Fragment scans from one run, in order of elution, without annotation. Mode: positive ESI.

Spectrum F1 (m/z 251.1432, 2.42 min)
154.9911	69
164.0079	52
185.0328	66
207.1219	73
233.0829	69
235.0559	52
249.0704	65
249.1871	100

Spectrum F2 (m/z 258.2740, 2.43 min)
127.0746	54
146.1234	65
164.8909	59
196.9592	57
197.0933	54
221.0736	58
222.0245	62
222.0783	66
241.1080	100
241.2130	52

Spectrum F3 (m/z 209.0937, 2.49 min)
79.9207	66
109.0706	78
120.9627	55
125.9910	63
128.9590	81
131.9731	58
149.0656	77
152.0470	100
152.9513	58
207.1417	55

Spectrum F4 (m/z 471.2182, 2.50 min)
139.0402	32
241.1393	27
282.0290	32
284.9138	26
323.2050	26
327.0732	27
409.2068	28
413.2643	31
429.1497	31
469.1675	100

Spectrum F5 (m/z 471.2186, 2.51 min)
109.0976	65
176.9345	76
194.0069	73
195.0978	63
283.1095	77
296.1306	63
316.0785	89
365.0570	83
469.1647	100
469.4040	63

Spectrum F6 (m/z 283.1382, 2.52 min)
88.8662	78
115.0827	98
213.0432	70
217.0969	72
223.0970	80
243.0553	72
258.2588	70
267.8249	73
281.0961	82
281.1336	100

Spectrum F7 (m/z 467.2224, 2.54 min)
153.0941	100
181.0452	93
259.1261	75
265.9652	84
289.0638	70
308.7202	71
320.6555	70
402.8470	75
419.1006	86
459.2561	84

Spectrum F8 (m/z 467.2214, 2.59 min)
140.0770	98
155.0653	78
172.9862	71
272.8639	90
281.1407	75
283.1430	100
346.0709	80
400.9162	98
404.8947	80
427.3542	78

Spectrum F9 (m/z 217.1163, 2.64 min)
138.8339	73
144.0619	86
158.0984	70
172.1314	66
175.0049	100
179.9011	70
199.0565	71
208.1397	62
215.0231	70
215.1311	70

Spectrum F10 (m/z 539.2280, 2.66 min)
126.1140	100
182.0563	78
221.7458	76
257.1313	66
300.1064	67
331.2038	69
362.9312	72
394.1632	67
480.4833	67
515.1381	76

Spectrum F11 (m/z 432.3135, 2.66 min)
152.9465	28
177.1174	31
206.1892	27
267.0962	48
287.1253	30
327.2067	30
328.2119	28
415.2568	100
417.2615	31
429.2024	32

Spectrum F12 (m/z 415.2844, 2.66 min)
133.1004	100
148.1075	79
177.1137	70
201.0015	63
221.1387	66
227.0881	70
299.1384	70
373.0705	68
397.1281	62
413.1715	59

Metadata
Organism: Homo sapiens
Instrument: maXis
Study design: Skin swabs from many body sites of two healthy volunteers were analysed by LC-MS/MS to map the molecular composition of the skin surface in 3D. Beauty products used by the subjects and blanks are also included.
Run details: clinical group: healthy; material: skin swab; extract: ethanol-water (1:1); method: electrospray ionization (positive), C18 reverse phase, maXis Impact
Dataset: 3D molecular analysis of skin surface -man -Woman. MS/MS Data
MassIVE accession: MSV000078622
